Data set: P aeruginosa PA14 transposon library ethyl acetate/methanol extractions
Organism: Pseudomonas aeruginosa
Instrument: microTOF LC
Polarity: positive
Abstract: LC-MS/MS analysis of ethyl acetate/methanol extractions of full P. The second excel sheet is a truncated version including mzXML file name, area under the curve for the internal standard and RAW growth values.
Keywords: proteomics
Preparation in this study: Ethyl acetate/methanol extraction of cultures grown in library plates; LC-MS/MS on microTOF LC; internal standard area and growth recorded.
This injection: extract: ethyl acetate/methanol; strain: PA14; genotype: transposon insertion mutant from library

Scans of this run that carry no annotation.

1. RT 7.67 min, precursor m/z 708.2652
Tall (25-100%): [667.239, 669.232, 668.241]
Medium (5-25%): [651.201, 333.061, 433.121, 670.235, 299.024, 383.078, 685.252, 653.201, 652.206, 260.164]
Short (0-5%): [335.056, 279.116, 417.131, 317.039, 319.034, 415.109, 435.110, 315.057, 671.214]

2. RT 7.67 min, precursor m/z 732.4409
Tall (25-100%): [732.441, 526.270, 527.273]
Medium (5-25%): [676.378, 258.144, 470.215, 159.070, 452.198, 426.176, 508.265, 174.053, 677.367]
Short (0-5%): [602.314, 728.491, 403.205, 272.698, 591.533, 259.143, 286.183, 338.105, 620.316, 604.893]

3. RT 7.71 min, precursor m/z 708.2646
Tall (25-100%): [667.239, 668.241]
Medium (5-25%): [669.225, 317.034, 260.167, 670.210, 670.827, 611.157, 214.188, 651.224, 215.029, 361.271, 415.128, 259.916, 275.200, 299.020, 690.131, 208.941, 685.258, 258.162, 315.182, 391.008]

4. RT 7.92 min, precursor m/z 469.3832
Tall (25-100%): [368.351, 311.299, 312.289]
Medium (5-25%): [287.176, 328.316, 369.357, 313.327, 102.088, 429.164, 163.141, 233.241, 288.174, 222.085, 84.085, 414.360, 435.406, 123.121, 369.892]
Short (0-5%): [231.211, 467.384]

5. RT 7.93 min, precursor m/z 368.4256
Tall (25-100%): [368.423]
Medium (5-25%): [230.310, 284.281, 160.086]

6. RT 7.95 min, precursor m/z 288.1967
Tall (25-100%): [286.178, 186.054, 175.060]
Medium (5-25%): [146.058, 159.067, 188.070, 187.053, 176.060, 200.067, 174.057, 198.087, 202.080, 215.082]
Short (0-5%): [184.067, 172.084, 210.091, 161.051, 147.062, 270.165, 158.056, 194.075, 285.887]

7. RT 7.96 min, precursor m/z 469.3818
Tall (25-100%): [368.352, 311.293]
Medium (5-25%): [312.292, 369.361, 467.431, 469.377, 287.180, 102.088, 328.314, 81.067, 184.162, 122.061, 288.171, 254.028, 289.189, 467.233, 412.387, 95.077, 242.152, 300.241, 368.164]
Short (0-5%): [368.775]

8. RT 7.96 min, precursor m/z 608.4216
Tall (25-100%): [606.361, 162.131, 253.215, 286.184, 567.302, 355.066, 605.444, 265.263, 283.269]

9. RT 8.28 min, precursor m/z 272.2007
Tall (25-100%): [272.201, 184.074, 159.066]
Medium (5-25%): [270.186, 185.083, 172.078, 188.069, 177.064, 146.069, 175.064, 168.080, 178.049, 199.100, 204.069, 270.316, 187.091, 158.053, 201.111, 169.089, 176.073, 186.074]
